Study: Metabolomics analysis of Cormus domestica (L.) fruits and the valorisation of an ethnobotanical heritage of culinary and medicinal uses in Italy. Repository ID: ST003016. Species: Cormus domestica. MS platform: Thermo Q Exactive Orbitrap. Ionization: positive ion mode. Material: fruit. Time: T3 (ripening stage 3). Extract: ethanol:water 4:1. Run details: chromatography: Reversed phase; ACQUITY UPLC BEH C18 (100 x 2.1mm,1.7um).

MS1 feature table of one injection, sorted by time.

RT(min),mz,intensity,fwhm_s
9.78,495.3427,1.2e6,3
9.78,407.1779,8.9e5,2
9.78,473.3266,8.9e5,2
9.78,478.2822,3.5e6,3
9.78,475.8045,2.7e6,2
9.78,375.2139,1.1e6,4
9.78,224.0560,1.1e6,3
9.79,500.2952,3.4e6,3
9.79,497.8175,2.9e6,2
9.79,522.3084,2.7e6,3
9.79,541.8439,2.0e6,3
9.79,519.8308,2.5e6,2
9.79,544.3215,2.4e6,3
9.80,566.3346,1.8e6,3
9.80,563.8570,1.6e6,2
9.80,588.3474,1.2e6,2
9.80,585.8701,1.1e6,2
9.81,332.2792,9.9e5,3
9.81,199.1691,8.7e6,3
9.81,111.1167,5.1e6,3
9.81,304.2481,4.9e6,3
9.81,287.2216,2.5e6,3
9.81,293.2085,2.1e6,4
9.82,141.9584,1.8e6,11
9.82,313.2347,3.5e6,5
9.82,471.3465,1.4e6,3
9.82,300.2896,1.2e6,2
9.82,310.1689,1.1e6,2
9.83,273.2058,5.2e6,3
9.83,493.3285,4.0e6,3
9.83,393.2608,1.9e6,4
9.84,335.2189,2.4e6,2
9.84,315.1564,2.4e6,3
9.84,341.2060,5.1e6,3
9.84,357.2608,3.0e6,2
9.84,367.2155,1.6e6,2
9.84,381.1944,1.4e6,3
9.84,330.3364,1.1e6,3
9.84,341.1451,9.2e5,3
9.85,331.1877,1.1e6,3
9.85,263.1979,1.0e6,3
9.86,311.1261,2.9e6,3
9.86,525.3547,2.2e6,2
9.86,320.2556,2.6e6,2
9.86,401.2869,2.0e6,2
9.86,113.0959,1.1e6,5
9.86,298.2738,9.3e5,2
9.86,297.2036,9.2e5,3
9.87,312.2530,3.7e6,2
9.87,269.2084,2.2e6,3
9.87,183.1015,1.9e6,3
9.87,375.2140,1.8e6,2
9.87,171.0987,9.9e5,50
9.87,333.1822,9.2e5,2
9.87,551.3185,5.2e6,5
9.87,395.2764,2.5e6,3
9.88,419.2402,3.8e6,3
9.88,226.1587,1.3e6,3
9.89,403.2323,8.0e6,2
9.89,463.2662,6.6e6,3
9.89,162.9915,1.2e6,14
9.89,441.1882,1.0e6,2
9.89,323.1979,9.4e5,3
9.90,595.3445,5.8e6,4
9.90,639.3707,5.6e6,3
9.90,302.3051,4.7e6,3
9.90,590.3894,2.2e6,4
9.90,495.3447,9.1e5,3
9.90,90.9765,7.7e6,52
9.90,507.2924,5.4e6,5
9.90,384.3103,2.5e6,2
9.90,377.2084,2.5e6,2
9.90,634.4155,2.1e6,4
9.90,502.3369,1.5e6,3
9.90,324.2870,1.5e6,3
9.91,227.1276,8.0e6,2
9.91,683.3971,4.2e6,3
9.91,121.0646,2.5e6,4
9.91,368.2791,2.1e6,2
9.91,546.3632,2.1e6,4
9.91,339.2526,1.4e6,2
9.91,165.0909,9.8e5,3
9.91,727.4231,3.6e6,3
9.91,375.2058,1.8e6,2
9.92,397.2192,3.2e6,2
9.92,73.0647,2.9e6,16
9.92,771.4493,2.4e6,3
9.92,421.2344,2.3e6,2
9.92,428.3364,3.6e6,2
9.92,371.3264,3.5e6,3
9.92,393.3084,3.0e6,3
9.92,419.2317,2.7e6,3
9.92,471.3463,2.5e6,3
9.92,678.4418,2.1e6,3
9.92,414.3209,2.0e6,2
9.92,722.4678,1.9e6,3
9.92,271.1536,1.9e6,3
9.92,416.7547,1.7e6,2
9.92,766.4940,1.2e6,3
9.92,104.1068,1.1e6,2
9.92,101.3140,9.7e5,2
9.92,394.7417,9.4e5,2
9.93,353.2658,4.0e6,2
9.93,351.2502,2.6e6,4
9.93,335.2552,2.0e6,3
9.93,291.1929,1.7e6,3
9.93,815.4752,1.5e6,3
9.93,467.2313,1.4e6,2
9.93,438.7680,1.2e6,2
9.93,465.2606,3.7e6,2
9.93,458.3471,2.9e6,2
9.93,441.2455,2.1e6,3
9.93,463.2574,1.9e6,2
9.93,320.2557,1.6e6,2
9.93,460.7801,1.1e6,3
9.93,313.2734,1.1e6,2
9.94,319.2240,5.5e6,2
9.94,472.3626,5.4e6,2
9.94,279.2316,4.8e6,2
9.94,79.0752,3.3e6,4
9.94,511.2574,2.2e6,2
9.94,112.3204,1.3e6,2
9.94,485.2716,1.2e6,2
9.94,233.1297,1.0e6,2
9.94,509.2871,3.8e6,2
9.94,516.3885,3.2e6,2
9.94,502.3729,1.7e6,2
9.94,474.3419,1.5e6,2
9.95,255.1425,7.5e6,2
9.95,562.3932,1.9e6,3
9.95,322.2713,1.6e6,3
9.95,518.3683,1.6e6,2
9.95,555.2841,1.3e6,2
9.95,123.3269,1.2e6,2
9.95,546.3987,1.1e6,2
9.95,247.1539,9.6e5,2
9.95,553.3132,5.6e6,2
9.95,560.4148,3.0e6,2
9.95,93.0545,1.4e6,150
9.96,597.3391,6.7e6,2
9.96,269.1668,1.3e6,2
9.96,643.3359,1.0e6,2
9.96,134.3333,9.9e5,2
9.96,641.3652,6.8e6,3
9.96,324.2529,4.4e6,2
9.96,604.4407,2.1e6,3
9.96,693.3798,1.4e6,2
9.96,291.1801,1.4e6,2
9.96,307.1551,9.9e5,2
9.96,145.3398,9.3e5,2
9.97,107.0490,4.5e6,2
9.97,195.1014,3.0e6,2
9.97,402.3573,2.2e6,3
9.97,333.1651,1.4e6,3
9.97,311.1521,1.3e6,2
9.97,74.4889,1.3e6,3
9.97,590.4252,1.1e6,3
9.97,391.1790,1.1e6,2
9.97,511.3387,9.3e5,2
9.97,357.2193,9.2e5,2
9.97,687.3617,9.0e5,2
9.97,685.3917,4.7e6,3
9.97,74.3787,4.4e6,2
9.97,74.3774,3.4e6,2
9.97,729.4179,3.3e6,3
9.97,737.4057,1.8e6,2
9.97,73.8268,1.7e6,3
9.97,313.1930,1.6e6,3
9.97,74.4902,1.6e6,2
9.97,149.0595,1.6e6,2
9.97,251.1638,1.5e6,3
9.97,781.4313,1.5e6,3
9.97,355.1783,1.3e6,2
9.97,335.2062,1.3e6,3
9.97,648.4673,1.3e6,2
9.97,399.2040,1.1e6,3
9.97,377.1907,9.9e5,4
9.98,365.2080,6.3e6,3
9.98,387.2210,4.6e6,3
9.98,79.2705,2.7e6,3
9.98,79.2691,2.3e6,3
9.98,79.3820,1.1e6,2
9.98,79.3806,9.9e5,3
9.98,779.5142,7.7e6,2
9.98,773.4437,2.3e6,3
9.98,73.8281,2.1e6,3
9.98,84.1624,1.6e6,3
9.98,78.7199,1.6e6,2
9.98,84.1608,1.5e6,3
9.98,78.7185,1.4e6,2
9.98,825.4572,1.2e6,3
9.98,421.2157,1.2e6,3
9.99,429.3004,7.8e6,2
9.99,889.5482,5.3e6,3
9.99,445.2779,5.1e6,3
9.99,884.5928,4.5e6,2
9.99,473.3264,4.3e6,2
9.99,467.2909,4.0e6,2
9.99,423.2650,3.7e6,2
9.99,823.5402,3.6e6,2
9.99,409.2342,3.2e6,3
9.99,442.7999,2.9e6,2
9.99,464.8131,2.3e6,2
9.99,483.3805,1.7e6,2
9.99,424.2234,1.4e6,3
9.99,867.5661,1.4e6,2
9.99,817.4698,1.3e6,3
9.99,486.8265,1.3e6,2
9.99,495.8414,1.2e6,2
9.99,541.8436,1.2e6,2
9.99,83.6118,1.1e6,2
9.99,83.6103,9.9e5,3
9.99,420.7872,9.8e5,2
9.99,356.2112,9.0e5,2
9.99,497.8174,7.4e6,2
9.99,451.3135,5.8e6,2
9.99,407.2873,4.9e6,2
9.99,431.2474,2.2e6,3
9.99,489.3040,2.0e6,2
9.99,933.5749,1.6e6,3
9.99,293.2084,1.6e6,3
9.99,453.2605,1.4e6,2
9.99,465.2413,1.4e6,3
9.99,928.6192,1.4e6,2
9.99,401.2511,1.3e6,3
9.99,443.2281,1.3e6,3
9.99,517.3514,1.0e6,1
10.00,360.3620,8.0e6,3
10.00,522.3082,3.4e6,2
10.00,519.8304,2.8e6,3
10.00,446.2365,1.9e6,3
10.00,490.2623,1.3e6,3
10.00,455.3515,1.1e6,4
10.01,468.2496,1.8e6,3
10.01,544.3209,1.4e6,2
10.01,280.2633,1.2e6,3
10.01,405.2607,6.0e6,2
10.01,320.2557,4.8e6,2
10.01,298.2739,1.3e6,3
10.01,467.3490,9.5e5,2
10.02,249.1822,1.5e6,3
10.02,481.3646,9.0e5,2
10.02,322.2713,2.3e6,2
10.02,373.1618,1.3e6,3
10.02,279.1928,1.2e6,3
10.03,145.0493,2.5e6,46
10.03,319.2241,3.0e6,5
10.03,297.2411,2.0e6,8
10.04,227.1249,1.5e6,62
10.04,473.3618,1.1e6,2
10.04,283.2241,1.8e6,4
10.04,331.2603,1.3e6,3
10.05,228.2319,3.4e6,2
10.05,250.2138,2.2e6,2
10.05,337.2345,1.5e6,5
10.06,274.2139,2.2e6,6
10.06,162.9915,1.2e6,5
10.06,252.2318,1.2e6,6
10.08,391.3177,4.4e6,3
10.08,307.2240,1.8e6,7
10.08,468.3079,1.2e6,2
10.08,353.2658,3.4e6,3
10.08,104.1068,2.4e6,3
10.08,493.3283,1.0e6,3
10.09,262.2139,1.9e6,3
10.09,102.9701,1.5e6,43
10.10,483.3803,5.4e6,3
10.10,240.2318,1.9e6,3
10.10,141.9583,1.4e6,2
10.10,269.2084,9.2e5,3
10.11,473.3620,5.4e6,2
10.11,419.3127,2.5e6,3
10.12,311.2942,5.9e6,2
10.12,149.0230,1.9e6,2
10.12,425.3772,9.4e5,3
10.12,328.3207,9.3e5,2
10.12,321.2397,5.8e6,3
10.12,313.2734,2.3e6,3
10.12,299.2579,1.6e6,3
10.12,395.2764,1.1e6,3
10.13,293.2085,1.5e6,3
10.13,162.9915,1.1e6,14
10.13,355.1521,1.0e6,3
10.14,675.4701,4.5e6,2
10.14,228.2319,3.0e6,2
10.14,250.2138,2.4e6,2
10.14,635.4774,1.1e6,2
10.15,391.2450,2.2e6,2
10.15,389.3021,1.3e6,6
10.16,283.2241,1.3e6,3
10.16,331.2240,6.1e6,4
10.16,309.2415,2.1e6,4
10.16,409.3458,1.9e6,2
10.16,207.1740,1.3e6,3
10.17,312.3621,4.5e6,3
10.17,473.3619,4.2e6,2
10.17,437.3408,2.9e6,2
10.17,335.2916,1.7e6,3
10.17,701.3711,1.7e6,2
10.18,141.9583,1.5e6,4
10.18,140.0680,1.4e6,18
10.18,456.3548,1.3e6,6
10.18,327.2504,8.9e5,3
10.19,477.3334,3.9e6,2
10.19,427.2450,1.4e6,2
10.19,235.2052,9.6e5,4
10.20,323.2553,6.2e6,2
10.20,333.2396,5.7e6,3
10.20,283.2629,2.6e6,3
10.20,293.2467,1.6e6,4
10.20,141.9583,1.4e6,2
10.21,312.1843,3.4e6,2
10.21,477.4385,3.1e6,2
10.21,266.1878,1.2e6,2
10.21,483.3805,9.1e5,4
10.21,349.2346,9.5e5,9
10.22,307.2604,1.7e6,3
10.23,473.3620,6.4e6,2
10.23,149.0230,1.9e6,8
10.23,589.3405,1.1e6,2
10.23,352.2453,1.1e6,2
10.23,371.1622,1.0e6,12
10.24,316.2034,3.6e6,5
10.24,407.3127,3.1e6,5
10.24,261.2211,2.6e6,4
10.24,362.1998,1.9e6,4
10.24,323.3054,1.5e6,4
10.24,368.2168,9.0e5,4
10.24,337.2345,2.0e6,3
10.24,262.2139,1.9e6,2
10.24,240.2318,1.6e6,2
10.24,104.1068,1.4e6,3
10.25,701.3713,1.0e6,2
10.25,363.2865,6.8e6,3
10.25,659.4751,5.0e6,2
10.25,384.1930,2.3e6,2
10.25,637.4932,2.3e6,2
10.25,355.3202,1.3e6,3
10.26,297.2398,4.0e6,5
10.26,478.2923,2.8e6,2
10.26,500.2741,1.5e6,2
10.26,341.3047,1.2e6,3
10.26,258.6232,9.2e5,2
10.26,323.2942,8.9e5,3
10.26,437.3408,2.0e6,5
10.26,141.9583,1.6e6,6
10.26,430.3886,1.0e6,3
10.27,293.2085,2.1e6,3
10.27,343.2839,1.0e6,3
10.28,514.4249,1.3e6,3
10.28,341.2659,7.7e6,3
10.28,455.3513,4.0e6,3
10.28,247.1690,1.4e6,3
10.28,207.1740,1.4e6,3
10.28,754.5736,1.0e6,3
10.28,493.3079,9.6e5,3
10.29,403.3177,4.8e6,2
10.29,381.3359,1.3e6,2
10.29,380.3366,2.1e6,4
10.29,257.1895,1.4e6,3
10.29,363.3100,1.0e6,4
10.30,467.3489,1.1e6,3
10.30,473.3443,7.2e6,5
10.30,424.3627,2.6e6,3
10.30,375.2501,1.2e6,2
10.31,468.3889,2.8e6,4
10.31,512.4151,2.6e6,5
10.31,600.4673,1.3e6,5
10.31,517.3703,3.9e6,5
10.31,556.4412,2.0e6,5
10.31,649.4486,1.5e6,5
10.32,561.3963,2.8e6,5
10.32,605.4226,1.8e6,5
10.32,483.3804,1.4e6,2
10.32,366.1616,1.4e6,2
10.32,380.2453,1.1e6,4
10.32,352.2454,9.3e5,2
10.32,507.4880,8.1e6,2
10.32,292.2034,4.9e6,3
10.32,299.3053,4.4e6,2
10.32,285.2900,1.7e6,2
10.32,219.2103,1.6e6,2
10.32,354.2485,1.3e6,2
10.32,406.1873,1.2e6,2
10.32,323.2185,1.1e6,5
10.33,237.2210,4.6e6,2
10.33,344.2168,4.0e6,2
10.33,362.1663,3.8e6,2
10.33,354.1720,1.6e6,2
10.33,322.2224,1.5e6,2
10.33,141.9583,1.5e6,3
10.34,279.6467,5.0e6,2
10.34,610.3089,1.2e6,2
10.34,518.3737,1.1e6,5
10.34,291.6299,1.0e6,2
10.35,500.2741,5.6e6,2
10.35,522.2562,9.3e5,2
10.35,258.6232,2.6e6,2
10.35,302.2451,1.9e6,2
10.35,329.2446,1.7e6,2
